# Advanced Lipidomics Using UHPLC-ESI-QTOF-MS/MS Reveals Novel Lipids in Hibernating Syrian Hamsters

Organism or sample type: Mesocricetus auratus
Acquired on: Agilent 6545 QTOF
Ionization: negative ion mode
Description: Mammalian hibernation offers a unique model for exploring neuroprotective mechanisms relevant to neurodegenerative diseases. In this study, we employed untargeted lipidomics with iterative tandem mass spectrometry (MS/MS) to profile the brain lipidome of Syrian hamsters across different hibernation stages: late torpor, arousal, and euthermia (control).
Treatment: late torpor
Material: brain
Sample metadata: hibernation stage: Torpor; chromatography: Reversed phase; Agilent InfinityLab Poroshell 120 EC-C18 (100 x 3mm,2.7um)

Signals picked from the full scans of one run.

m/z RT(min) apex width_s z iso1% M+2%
928.869 11.96 2.3e3 2 - - -
1110.947 11.96 2.0e3 2 - - -
1128.672 11.96 1.8e3 2 - - -
682.532 11.96 1.8e3 10 - - -
900.837 11.96 1.7e3 2 - - -
918.638 11.96 1.6e3 2 - - -
1583.262 11.96 1.3e3 2 - - -
853.641 11.96 1.3e3 4 - - -
727.568 11.96 1.2e3 3 - - -
1191.781 11.96 1.1e3 2 - - -
271.227 11.96 1.0e3 5 - - -
941.673 11.97 6.2e3 3 - - -
964.667 11.97 5.1e3 3 1 57 -
1046.669 11.97 5.0e3 3 1 63 -
960.642 11.97 4.8e3 3 1 62 27
932.612 11.97 4.2e3 3 1 66 30
854.589 11.97 4.0e3 4 1 54 -
710.628 11.97 3.9e3 3 1 44 -
453.393 11.97 3.2e3 28 - - -
990.682 11.97 3.0e3 3 1 64 -
1084.931 11.97 3.0e3 3 1 64 -
1000.736 11.97 2.8e3 2 - - -
856.606 11.97 2.6e3 15 - - -
959.637 11.97 2.2e3 3 - - -
776.551 11.97 2.0e3 2 - - -
1056.900 11.97 1.9e3 2 - - -
958.717 11.97 1.5e3 2 - - -
482.428 11.97 1.5e3 32 - - -
936.591 11.97 1.4e3 3 - - -
797.563 11.97 1.3e3 27 - - -
906.597 11.97 1.2e3 2 - - -
1026.752 11.97 6.3e3 3 1 76 -
179.055 11.97 3.3e3 2 - - -
221.048 11.97 2.9e3 2 - - -
920.680 11.97 2.6e3 3 1 56 -
667.515 11.97 2.3e3 20 1 51 -
857.602 11.97 2.3e3 4 - - -
673.540 11.97 1.6e3 4 - - -
1118.884 11.97 1.4e3 2 - - -
880.602 11.98 6.1e3 4 1 51 -
